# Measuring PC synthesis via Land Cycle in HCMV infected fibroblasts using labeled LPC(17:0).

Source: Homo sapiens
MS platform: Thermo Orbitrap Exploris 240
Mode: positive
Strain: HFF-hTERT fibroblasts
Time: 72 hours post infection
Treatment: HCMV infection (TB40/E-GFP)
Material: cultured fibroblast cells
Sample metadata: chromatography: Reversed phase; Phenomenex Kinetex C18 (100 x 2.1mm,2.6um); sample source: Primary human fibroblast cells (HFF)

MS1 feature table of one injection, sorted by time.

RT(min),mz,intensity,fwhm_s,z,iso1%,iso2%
1.78,235.094,1.2e5,18,-,-,-
1.78,375.216,1.0e5,18,-,-,-
1.78,217.107,8.5e4,20,-,-,-
1.80,282.204,2.8e5,14,1,20,-
1.80,451.230,1.6e5,12,1,28,-
1.80,281.175,7.8e4,8,-,-,-
1.80,255.120,7.2e4,24,-,-,-
1.80,267.157,7.1e4,28,-,-,-
1.80,295.151,6.8e4,25,-,-,-
1.81,261.110,4.2e5,12,1,13,-
1.81,368.264,1.4e5,27,-,-,-
1.81,483.272,8.1e4,30,-,-,-
1.81,245.078,7.6e4,25,-,-,-
1.81,346.974,6.9e4,20,-,-,-
1.81,353.230,6.2e4,18,-,-,-
1.82,269.136,9.3e4,21,-,-,-
1.82,241.141,9.2e4,20,-,-,-
1.82,307.151,6.9e4,23,-,-,-
1.84,435.235,1.2e5,12,-,-,-
1.84,251.125,1.1e5,26,-,-,-
1.84,227.125,1.1e5,19,-,-,-
1.84,277.141,8.6e4,17,-,-,-
1.84,362.230,6.2e4,12,-,-,-
1.85,505.335,1.1e5,11,-,-,-
1.85,382.280,6.2e4,36,-,-,-
1.88,267.176,9.2e4,21,-,-,-
1.89,440.212,3.6e5,7,1,30,-
1.89,441.225,2.2e5,21,1,31,-
1.89,223.130,1.0e5,13,-,-,-
1.89,239.125,9.1e4,21,-,-,-
1.89,507.199,7.8e4,8,-,-,-
1.91,317.136,1.2e5,7,-,-,-
1.91,265.141,1.0e5,19,-,-,-
1.91,453.369,9.3e4,5,-,-,-
1.91,253.141,8.0e4,24,-,-,-
1.92,333.167,4.6e5,8,1,18,-
1.92,388.246,2.8e5,3,-,-,-
1.92,274.274,2.3e5,4,-,-,-
1.92,299.162,1.6e5,4,-,-,-
1.92,489.225,1.5e5,19,1,22,-
1.92,823.314,1.3e5,13,-,-,-
1.92,237.146,9.3e4,16,-,-,-
1.92,410.271,8.4e4,6,-,-,-
1.92,339.178,8.2e4,18,-,-,-
1.92,349.198,7.7e4,12,-,-,-
1.92,502.243,6.6e4,7,-,-,-
1.93,311.185,6.8e5,6,1,19,-
1.93,209.117,3.0e5,13,-,-,-
1.93,206.131,1.8e5,5,-,-,-
1.93,277.180,1.7e5,10,-,-,-
1.93,221.117,1.4e5,13,-,-,-
1.93,255.159,1.3e5,13,-,-,-
1.93,437.374,1.2e5,4,-,-,-
1.93,1314.056,8.7e4,7,-,-,-
1.93,269.175,7.0e4,8,-,-,-
1.93,309.131,6.7e4,7,-,-,-
1.95,237.112,1.7e5,9,-,-,-
1.95,293.175,1.5e5,6,-,-,-
1.95,762.620,1.4e5,10,-,-,-
1.95,265.180,1.3e5,5,-,-,-
1.95,605.327,1.3e5,9,-,-,-
1.95,218.154,1.2e5,20,-,-,-
1.95,255.122,1.1e5,5,-,-,-
1.95,1288.241,8.8e4,5,-,-,-
1.95,283.151,8.5e4,25,-,-,-
1.95,267.195,8.1e4,19,-,-,-
1.95,766.614,7.7e4,14,-,-,-
1.95,219.138,6.8e4,7,-,-,-
1.95,247.169,6.7e4,22,-,-,-
1.95,221.154,6.2e4,25,-,-,-
1.95,417.225,6.2e4,19,-,-,-
1.96,818.358,2.8e5,29,-,-,-
1.96,259.169,1.6e5,17,-,-,-
1.96,483.352,1.4e5,21,-,-,-
1.96,219.174,1.2e5,11,-,-,-
1.96,764.617,9.4e4,13,-,-,-
1.96,295.190,9.3e4,12,-,-,-
1.96,759.661,9.0e4,11,-,-,-
1.96,658.511,8.9e4,14,-,-,-
1.96,755.668,7.9e4,15,-,-,-
1.96,291.195,7.8e4,22,-,-,-
1.96,263.164,7.3e4,18,-,-,-
1.96,1290.239,6.1e4,3,-,-,-
1.97,351.238,1.3e5,27,-,-,-
1.97,502.385,9.4e4,19,-,-,-
1.97,1295.195,7.2e4,8,-,-,-
1.97,247.107,6.9e4,16,-,-,-
1.97,718.466,6.3e4,15,-,-,-
1.99,444.240,3.6e5,23,1,26,93
1.99,443.341,2.5e5,25,-,-,-
1.99,379.248,1.4e5,10,1,29,-
1.99,760.623,1.1e5,8,-,-,-
1.99,482.328,9.8e4,4,-,-,-
1.99,277.143,9.7e4,13,-,-,-
1.99,403.267,8.5e4,11,-,-,-
1.99,413.217,8.1e4,13,-,-,-
1.99,305.211,7.3e4,15,-,-,-
1.99,752.709,7.2e4,12,-,-,-
1.99,207.174,7.0e4,13,-,-,-
1.99,544.405,6.9e4,12,-,-,-
2.00,484.288,7.2e5,17,1,26,-
2.00,483.292,3.7e5,12,1,18,50
2.00,498.379,3.7e5,14,1,27,-
2.00,489.244,3.4e5,25,1,28,-
2.00,461.211,2.2e5,34,-,-,-
2.00,368.272,1.3e5,25,-,-,-
2.00,706.306,1.0e5,12,-,-,-
2.00,349.123,9.2e4,25,-,-,-
2.00,412.290,8.8e4,12,-,-,-
2.00,505.218,8.0e4,16,-,-,-
2.00,281.175,7.7e4,7,-,-,-
2.00,522.359,6.6e4,5,-,-,-
2.00,788.286,6.6e4,14,-,-,-
2.00,606.291,6.6e4,21,-,-,-
2.00,660.508,6.3e4,7,-,-,-
2.00,367.209,6.1e4,30,-,-,-
2.02,311.185,5.6e5,5,-,-,-
2.02,819.362,1.5e5,24,-,-,-
2.02,329.005,1.4e5,12,-,-,-
2.02,281.102,1.2e5,14,-,-,-
2.02,525.379,1.1e5,7,-,-,-
2.02,602.447,1.1e5,7,-,-,-
2.02,498.304,1.0e5,6,-,-,-
2.02,265.180,9.5e4,5,-,-,-
2.02,477.199,9.0e4,6,-,-,-
2.02,205.122,8.0e4,8,-,-,-
2.02,563.376,8.0e4,9,-,-,-
2.02,310.133,7.7e4,13,-,-,-
2.02,418.196,7.3e4,14,-,-,-
2.03,311.129,2.2e5,12,-,-,-
2.03,524.375,1.9e5,12,-,-,-
2.03,488.247,1.8e5,30,-,-,-
2.03,454.297,1.1e5,10,-,-,-
2.03,387.180,8.4e4,17,-,-,-
2.03,527.299,8.0e4,14,-,-,-
2.03,484.363,6.2e4,20,-,-,-
2.06,541.394,1.4e5,26,1,45,-
2.06,382.295,6.7e4,11,-,-,-
2.08,277.180,1.3e5,7,-,-,-
2.08,293.175,8.6e4,8,-,-,-
2.08,528.295,8.0e4,25,-,-,-
2.08,309.206,6.5e4,5,-,-,-
2.10,251.164,7.5e4,21,-,-,-
2.10,426.306,6.8e4,7,-,-,-
2.11,343.295,9.8e4,15,-,-,-
2.13,209.060,9.9e4,28,-,-,-
2.14,660.489,9.4e4,16,-,-,-
2.17,208.206,6.5e4,34,-,-,-
2.19,599.436,7.6e4,26,1,60,-
2.21,249.182,3.4e5,35,1,15,-
2.21,435.214,1.7e5,34,-,-,-
2.21,311.129,1.3e5,5,-,-,-
2.21,460.214,6.5e4,13,-,-,-
2.21,304.300,6.3e4,23,-,-,-
2.22,533.251,8.0e4,20,-,-,-
2.25,343.131,8.5e4,36,-,-,-
2.25,363.232,6.6e4,34,-,-,-
2.26,251.201,6.6e4,40,-,-,-
2.28,431.219,1.1e5,30,1,35,-
2.29,311.129,1.2e5,7,-,-,-
2.29,277.180,8.8e4,7,-,-,-
2.30,409.237,1.1e5,29,1,31,-
2.33,236.159,8.6e4,25,-,-,-
2.33,285.094,8.6e4,26,-,-,-
2.36,368.241,2.8e5,20,-,-,-
2.36,311.129,1.0e5,5,-,-,-
2.36,294.185,7.8e4,19,-,-,-
2.37,234.162,2.7e5,30,1,12,-
2.40,322.180,1.3e5,22,-,-,-
2.40,241.177,1.0e5,20,-,-,-
2.41,675.508,3.5e5,25,-,-,-
2.41,265.180,1.5e5,30,-,-,-
2.43,273.091,1.4e5,52,-,-,-
2.43,556.275,1.1e5,23,-,-,-
2.43,289.216,6.3e4,40,-,-,-
2.50,676.511,9.1e4,25,-,-,-
2.52,484.254,5.1e5,22,1,28,4
2.54,299.162,1.3e5,28,1,20,-
2.54,395.206,7.5e4,21,-,-,-
2.55,732.546,4.5e5,25,1,39,12
2.55,277.180,2.1e5,25,1,22,-
2.55,221.117,1.6e5,30,-,-,-
2.56,310.235,9.5e4,36,-,-,-
2.58,288.253,3.9e5,37,-,-,-
2.66,516.243,3.4e5,53,-,-,-
2.66,357.147,1.9e5,49,-,-,-
2.69,289.257,6.9e4,31,-,-,-
2.74,390.170,6.9e4,35,1,29,-
2.84,790.588,1.8e5,26,1,41,12
2.85,237.185,1.0e5,29,-,-,-
2.88,200.201,4.5e5,39,-,-,-
2.91,209.117,7.5e4,12,-,-,-
2.92,277.180,1.6e5,14,-,-,-
2.92,201.204,9.2e4,35,-,-,-
3.08,345.185,1.8e5,39,-,-,-
3.11,517.247,1.3e5,53,-,-,-
3.11,708.489,1.1e5,28,1,42,-
3.11,301.141,9.8e4,27,-,-,-
3.11,209.117,8.4e4,26,-,-,-
3.13,361.222,3.0e5,28,1,22,-
3.13,259.154,1.1e5,21,-,-,-
3.13,752.515,9.9e4,23,1,36,-
3.13,462.343,8.3e4,17,-,-,-
3.14,383.204,4.4e5,25,1,20,-
3.14,848.630,7.1e4,28,1,58,18
3.15,664.463,1.3e5,27,-,-,-
3.21,620.437,1.2e5,30,1,41,-
3.21,332.331,8.2e4,46,-,-,-
3.22,400.254,9.0e4,28,-,-,-
3.26,576.411,1.1e5,28,-,-,-
3.30,399.251,4.9e5,28,-,-,-
3.30,532.384,8.3e4,26,1,28,-
3.32,500.277,1.1e5,49,1,29,-
3.41,371.163,2.0e5,49,-,-,-
3.98,494.324,2.1e5,41,-,-,-
4.02,329.159,9.0e4,22,1,24,-
4.03,403.233,2.4e5,23,-,-,-
4.03,329.211,1.6e5,23,-,-,-
4.04,495.327,6.2e4,25,-,-,-
4.06,618.400,8.8e4,21,-,-,-
4.07,425.215,2.8e5,23,-,-,-
4.09,722.504,7.1e4,22,-,-,-
4.13,634.452,8.5e4,19,1,50,-
4.13,426.218,6.7e4,21,-,-,-
4.14,504.353,1.1e5,19,1,23,-
4.14,678.478,9.3e4,21,1,39,-
4.15,522.319,8.7e4,23,-,-,-
4.15,482.324,7.1e4,26,-,-,-
4.17,385.178,2.0e5,25,-,-,-
4.20,568.340,8.8e4,24,-,-,-
4.20,471.379,6.3e4,17,-,-,-
4.21,570.257,2.1e5,25,1,33,-
4.22,546.257,4.1e5,25,-,-,-
4.22,525.278,2.3e5,25,1,14,-
4.22,402.358,7.8e4,20,-,-,-
4.24,361.274,3.6e5,22,1,27,-
4.24,385.274,3.0e5,24,1,28,-
4.24,608.227,6.4e4,17,-,-,-
4.24,363.196,6.1e4,28,-,-,-
4.25,548.275,4.7e5,24,1,33,7
4.26,544.340,3.0e5,21,1,28,-
4.26,590.426,7.2e4,18,-,-,-
4.28,488.275,2.3e5,24,-,-,-
4.28,547.260,1.2e5,23,-,-,-
4.29,466.293,3.9e5,21,1,27,-
4.29,527.296,3.0e5,25,-,-,-
4.29,412.342,2.0e5,19,-,-,-
4.29,520.340,1.3e5,17,1,35,-
4.29,372.159,1.1e5,14,1,32,-
4.29,325.274,1.0e5,17,-,-,-
4.29,504.299,7.6e4,17,-,-,-
4.29,644.494,6.3e4,13,-,-,-
4.30,513.371,3.2e5,22,1,30,-
4.32,573.338,7.3e4,18,-,-,-
4.32,732.546,6.2e4,12,-,-,-
4.33,311.179,1.4e5,17,1,27,-
4.33,683.423,1.2e5,8,2,78,-
4.33,413.345,7.1e4,12,-,-,-
4.35,490.293,1.4e5,21,-,-,-
4.35,510.257,1.3e5,20,1,26,18
4.35,661.410,1.1e5,8,1,37,-
4.35,600.468,8.9e4,16,-,-,-
4.36,509.343,2.5e5,21,1,22,-
4.36,273.091,1.7e5,16,-,-,-
4.36,554.287,1.6e5,16,-,-,-
4.36,512.275,8.5e4,21,-,-,-
4.36,531.291,8.0e4,17,-,-,-
4.37,316.178,1.4e5,16,-,-,-
4.37,639.397,1.3e5,8,2,84,-
4.37,337.156,7.5e4,11,-,-,-
4.39,360.362,1.2e5,15,1,26,-
4.39,596.334,6.8e4,16,-,-,-
4.40,228.232,3.2e5,19,1,14,-
4.40,530.288,2.6e5,18,-,-,-
4.40,661.912,1.1e5,8,-,-,-
4.41,595.873,1.2e5,10,-,-,-
4.41,556.442,9.2e4,14,-,-,-
4.41,512.416,8.0e4,12,-,-,-
4.41,555.291,6.3e4,15,-,-,-
4.43,315.174,5.9e5,13,-,-,-
4.43,617.384,2.2e5,8,2,50,-
4.43,400.342,1.7e5,17,1,29,-
4.43,572.272,1.5e5,16,-,-,-
4.43,552.270,1.4e5,16,1,36,-
4.44,572.334,2.0e5,18,-,-,-
4.44,548.335,9.0e4,14,1,48,-
4.44,574.251,8.9e4,17,-,-,-
4.44,570.355,8.4e4,21,1,48,-
4.46,528.308,5.7e5,18,1,32,-
4.46,387.289,2.5e5,17,1,28,-
4.46,595.371,1.6e5,9,-,-,-
4.46,346.331,1.1e5,14,-,-,-
4.47,550.290,3.1e5,19,1,29,-
4.47,690.457,7.9e4,11,1,38,-
4.48,896.462,2.1e5,7,1,51,-
4.48,573.358,1.2e5,8,2,84,-
4.50,285.242,1.6e5,12,1,20,-
4.50,551.345,9.9e4,9,2,73,-
4.51,325.235,2.2e5,12,-,-,-
4.51,536.335,1.6e5,15,1,35,-
4.51,1040.629,1.2e5,10,1,74,-
4.51,706.452,1.1e5,11,-,-,-
4.51,468.389,6.4e4,22,-,-,-
4.52,296.295,7.5e4,17,-,-,-
4.52,1084.656,7.4e4,9,1,68,-
4.54,336.326,1.2e5,16,1,34,-
4.54,529.332,9.4e4,8,2,93,-
4.54,299.062,7.3e4,47,-,-,-
4.55,649.427,8.0e4,32,-,-,-
4.57,546.355,3.1e5,15,1,34,-
4.57,501.371,1.9e5,15,-,-,-
4.57,952.577,1.9e5,7,-,-,-
4.57,438.379,1.8e5,21,1,25,-
4.57,996.603,1.4e5,7,1,65,-
4.57,377.326,1.4e5,19,1,20,-
4.57,340.293,8.6e4,13,-,-,-
4.57,580.361,8.2e4,18,-,-,-
4.58,527.387,4.6e5,16,-,-,-
4.58,358.368,4.6e5,13,1,23,-
4.58,363.289,2.8e5,14,1,27,-
4.58,505.312,2.6e5,12,-,-,-
4.58,426.358,2.3e5,13,1,25,-
4.58,251.047,1.3e5,12,-,-,-
4.58,482.405,1.0e5,49,-,-,-
4.58,528.410,9.4e4,39,-,-,-
4.58,556.303,9.1e4,13,1,36,-
4.58,531.272,7.9e4,21,-,-,-
4.58,730.567,7.6e4,11,-,-,-
4.58,578.437,6.8e4,7,2,67,-
4.58,507.319,6.2e4,8,-,-,-
4.59,526.290,7.3e5,13,1,30,-
4.59,909.554,1.0e5,7,-,-,-
4.59,594.376,9.2e4,13,-,-,-
4.61,291.081,1.3e5,11,-,-,-
4.61,424.363,7.7e4,7,-,-,-
4.61,680.557,6.5e4,11,-,-,-
4.61,616.259,6.5e4,11,-,-,-
4.61,212.029,6.4e4,12,-,-,-
4.62,339.289,3.8e5,13,-,-,-
4.62,497.343,2.4e5,17,-,-,-
4.62,953.580,1.2e5,9,-,-,-
4.62,526.431,1.2e5,47,-,-,-
4.62,253.068,1.0e5,13,-,-,-
4.63,524.334,2.8e5,11,1,27,-
4.63,648.423,2.0e5,23,-,-,-
4.63,908.550,1.9e5,8,-,-,-
4.63,864.524,1.9e5,7,1,51,-
4.63,225.037,1.7e5,12,-,-,-
4.63,394.353,1.3e5,21,-,-,-
4.63,702.536,1.0e5,28,1,24,-
4.63,598.350,9.4e4,9,-,-,-
4.63,239.052,9.4e4,13,-,-,-
4.63,554.324,7.6e4,9,-,-,-
4.65,528.390,1.3e5,16,-,-,-
4.65,356.352,6.7e4,16,-,-,-
4.66,213.037,5.4e5,12,1,12,6
4.66,620.392,1.5e5,19,-,-,-
4.67,271.095,3.8e5,12,1,22,-
4.67,608.392,2.2e5,23,1,43,-
4.67,614.483,1.2e5,31,1,42,-
4.67,240.060,9.2e4,11,-,-,-
4.67,607.458,8.2e4,7,2,75,-
4.69,623.316,7.1e4,10,-,-,-
4.70,634.407,1.6e5,26,-,-,-
4.70,532.303,1.5e5,7,-,-,-
4.70,570.457,1.2e5,14,1,36,-
4.70,574.350,1.1e5,14,1,48,-
4.70,776.472,1.1e5,7,-,-,-
4.70,226.045,9.7e4,12,-,-,-
4.70,658.510,9.7e4,34,-,-,-
4.70,583.324,8.9e4,10,-,-,-
4.70,243.064,7.0e4,13,-,-,-
4.72,636.423,2.0e5,21,1,52,-
4.72,303.232,1.9e5,12,-,-,-
4.72,820.498,1.3e5,7,1,51,-
4.72,788.608,1.3e5,7,1,50,-
4.72,352.321,1.0e5,11,-,-,-
4.72,250.086,1.0e5,9,-,-,-
4.72,258.270,6.6e4,25,-,-,-
4.73,414.358,7.6e5,12,1,24,-
4.73,530.324,3.0e5,12,1,31,-
4.73,389.305,1.2e5,12,-,-,-
4.73,530.285,9.5e4,12,1,41,-
4.73,314.342,9.2e4,10,-,-,-
4.73,232.076,7.5e4,8,-,-,-
4.73,367.284,7.4e4,10,-,-,-
4.74,552.306,1.7e5,14,-,-,-
4.74,635.411,8.4e4,16,-,-,-
4.76,550.350,4.4e5,12,1,36,-
4.76,574.288,9.7e4,11,-,-,-
4.76,540.306,6.4e4,10,-,-,-
4.77,430.389,3.2e5,10,-,-,-
4.77,312.362,1.4e5,11,-,-,-
4.77,508.303,1.4e5,11,1,30,-
4.77,636.478,9.1e4,7,2,64,-
4.78,369.384,9.2e4,8,-,-,-
4.81,280.263,5.3e5,10,-,-,-
4.81,400.379,9.5e4,9,1,36,-
4.81,431.392,9.4e4,11,-,-,-
4.83,263.237,1.5e5,12,-,-,-
